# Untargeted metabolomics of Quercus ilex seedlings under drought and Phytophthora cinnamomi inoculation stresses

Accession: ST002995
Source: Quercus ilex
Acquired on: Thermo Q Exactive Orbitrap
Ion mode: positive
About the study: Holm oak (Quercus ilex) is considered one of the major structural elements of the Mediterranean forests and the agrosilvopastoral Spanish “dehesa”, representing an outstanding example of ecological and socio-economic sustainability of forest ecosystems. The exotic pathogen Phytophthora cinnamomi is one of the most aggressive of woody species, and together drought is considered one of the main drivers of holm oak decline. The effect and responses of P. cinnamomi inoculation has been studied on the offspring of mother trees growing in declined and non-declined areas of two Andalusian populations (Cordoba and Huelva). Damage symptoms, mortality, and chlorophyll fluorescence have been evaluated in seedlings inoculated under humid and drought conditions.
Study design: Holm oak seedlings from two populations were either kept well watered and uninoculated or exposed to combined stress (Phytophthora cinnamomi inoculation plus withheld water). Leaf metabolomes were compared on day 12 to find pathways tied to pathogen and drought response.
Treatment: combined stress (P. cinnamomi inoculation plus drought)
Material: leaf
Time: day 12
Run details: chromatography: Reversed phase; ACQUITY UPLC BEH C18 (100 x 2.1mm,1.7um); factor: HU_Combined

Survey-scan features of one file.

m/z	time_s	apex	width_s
279.0471	28	8.7e6	2
205.0677	28	8.0e6	1
318.1291	28	7.1e6	1
249.0366	28	6.1e6	2
258.1444	28	4.4e6	1
335.1521	28	4.0e6	1
307.1606	28	3.8e6	1
293.0837	28	3.3e6	1
221.0416	28	3.3e6	1
110.0710	28	3.2e6	2
76.0391	28	1.7e6	2
152.0914	28	1.6e6	1
385.0912	28	1.6e6	1
459.1810	28	1.1e7	2
254.1229	28	8.3e6	2
159.0761	28	7.7e6	2
233.1240	28	7.7e6	2
88.0390	28	6.0e6	2
74.0233	28	5.4e6	2
275.1232	28	5.1e6	2
351.1465	28	4.6e6	2
101.0707	28	4.5e6	2
304.1499	28	4.1e6	2
289.1025	28	3.8e6	2
112.0502	28	3.4e6	1
262.1030	28	2.7e6	2
250.1644	28	2.7e6	2
74.0598	28	2.5e6	2
256.1021	28	2.3e6	1
416.1754	28	2.0e6	2
118.0608	28	1.8e6	1
214.0817	28	1.7e6	1
240.1072	28	1.6e6	1
321.1399	28	1.6e6	1
207.1053	28	1.5e6	4
234.0967	28	1.4e7	1
181.0702	28	1.1e7	3
164.0914	28	1.1e7	2
259.0920	28	1.1e7	2
265.1026	28	1.0e7	1
279.1182	28	8.3e6	2
248.1123	28	8.0e6	3
81.0333	28	6.6e6	2
183.0860	28	6.5e6	2
268.1022	28	6.1e6	2
476.1600	28	5.5e6	2
143.0700	28	5.3e6	5
202.0706	28	4.6e6	2
291.1181	28	4.5e6	2
178.0705	28	4.5e6	2
344.1544	28	4.2e6	2
221.1128	28	4.1e6	1
191.0658	28	3.9e6	2
257.1126	28	3.9e6	1
296.0974	28	3.9e6	1
225.0154	28	3.6e6	2
213.0964	28	3.4e6	4
345.1385	28	3.4e6	2
125.0594	28	3.1e6	4
235.0920	28	3.1e6	2
169.0492	28	3.0e6	3
300.1285	28	3.0e6	2
425.1045	28	2.9e6	1
460.1652	28	2.9e6	1
474.1810	28	2.7e6	1
457.1661	28	2.1e6	1
343.1229	28	2.0e6	1
273.1075	28	1.9e6	1
70.0367	28	1.9e6	3
211.0709	28	1.8e6	1
177.0866	28	1.7e6	2
161.0804	28	1.6e6	4
247.0920	28	1.6e6	2
414.0447	28	1.4e6	2
176.0913	29	1.4e7	2
236.1124	29	9.3e6	2
289.0913	29	8.0e6	1
73.0282	29	7.1e6	3
162.0757	29	7.1e6	6
264.1072	29	7.0e6	1
291.1069	29	5.8e6	1
159.0648	29	5.7e6	2
432.1703	29	5.3e6	2
153.0755	29	5.1e6	3
342.1388	29	4.9e6	2
271.0807	29	4.8e6	2
273.0634	29	4.5e6	1
276.1187	29	4.5e6	2
128.0703	29	4.3e6	5
149.0442	29	4.2e6	5
448.1653	29	4.2e6	2
441.0996	29	4.1e6	1
292.1022	29	4.1e6	1
205.0816	29	3.9e6	3
223.0807	29	3.9e6	2
132.0765	29	3.9e6	1
141.0543	29	3.7e6	5
423.0890	29	3.6e6	1
273.0965	29	3.5e6	1
307.1019	29	3.3e6	1
194.1019	29	3.0e6	2
208.0812	29	2.9e6	2
280.1022	29	2.9e6	2
527.1572	29	2.8e6	1
179.0546	29	2.7e6	5
250.0916	29	2.5e6	3
141.0655	29	2.4e6	2
91.0388	29	2.3e6	79
328.1054	29	2.3e6	2
249.1076	29	2.2e6	1
161.0441	29	2.2e6	7
462.1805	29	2.2e6	1
305.1338	29	2.0e6	2
446.1857	29	2.0e6	2
259.0814	29	1.9e6	2
184.0713	29	1.8e6	2
285.0631	29	1.7e6	2
191.1022	29	1.4e7	2
113.0706	29	1.0e7	1
126.0658	29	1.0e7	1
115.0388	29	1.0e7	5
296.1334	29	7.9e6	2
291.0682	29	6.0e6	1
141.0179	29	4.5e6	4
93.0544	29	4.3e6	2
159.0285	29	4.3e6	3
307.0419	29	4.2e6	1
110.0598	29	3.1e6	1
144.0652	29	3.0e6	3
368.1545	29	2.2e6	2
255.0969	29	2.0e6	1
458.1858	29	8.9e6	1
231.0261	29	8.7e6	2
357.1385	29	7.5e6	2
264.0709	29	7.4e6	2
231.1334	29	7.1e6	1
322.1419	29	4.2e6	2
384.1492	29	4.1e6	2
442.1911	29	3.8e6	2
272.0871	29	3.6e6	2
174.0393	29	3.6e6	2
379.1340	29	3.2e6	2
71.0682	29	2.5e6	1
337.1120	29	2.3e6	3
355.1229	29	2.2e6	2
312.1288	29	1.6e6	3
245.1492	29	1.6e6	2
124.0390	30	1.2e7	3
308.1335	30	1.2e7	2
112.0867	30	8.3e6	2
291.1294	30	7.6e6	2
162.1121	30	7.1e6	2
218.1019	30	6.0e6	3
131.1176	30	5.3e6	2
349.1710	30	4.6e6	2
326.1439	30	4.0e6	2
385.1333	30	4.0e6	2
137.0588	30	3.9e6	2
161.0917	30	3.2e6	2
428.1755	30	3.1e6	2
186.0757	30	3.0e6	3
199.0709	30	2.9e6	2
338.1074	30	2.9e6	2
199.0636	30	2.8e6	3
178.1070	30	2.7e6	3
203.1135	30	2.5e6	2
607.2068	30	2.4e6	2
470.1863	30	2.3e6	2
253.1026	30	2.1e6	3
125.0708	30	2.0e6	2
176.1277	30	2.0e6	2
302.1341	30	1.4e6	2
359.1000	30	1.4e6	2
137.0805	30	1.4e7	3
206.1019	30	1.2e7	5
131.0700	30	1.2e7	3
152.0703	30	1.0e7	2
260.1124	30	9.2e6	2
259.1284	30	8.4e6	2
102.1275	30	7.9e6	2
113.0594	30	7.8e6	4
205.1179	30	6.6e6	2
149.0805	30	6.4e6	3
215.1386	30	5.5e6	2
113.0231	30	5.4e6	5
174.1121	30	5.4e6	2
150.0766	30	5.2e6	3
162.1233	30	5.1e6	2
167.0910	30	5.0e6	3
306.0927	30	4.9e6	2
194.1173	30	4.4e6	2
132.1129	30	4.3e6	1
156.0652	30	4.2e6	4
93.0333	30	4.0e6	3
398.1650	30	4.0e6	2
190.1069	30	3.2e6	3
244.0923	30	2.9e6	2
249.0712	30	2.9e6	3
202.1069	30	2.8e6	3
497.0917	30	2.6e6	2
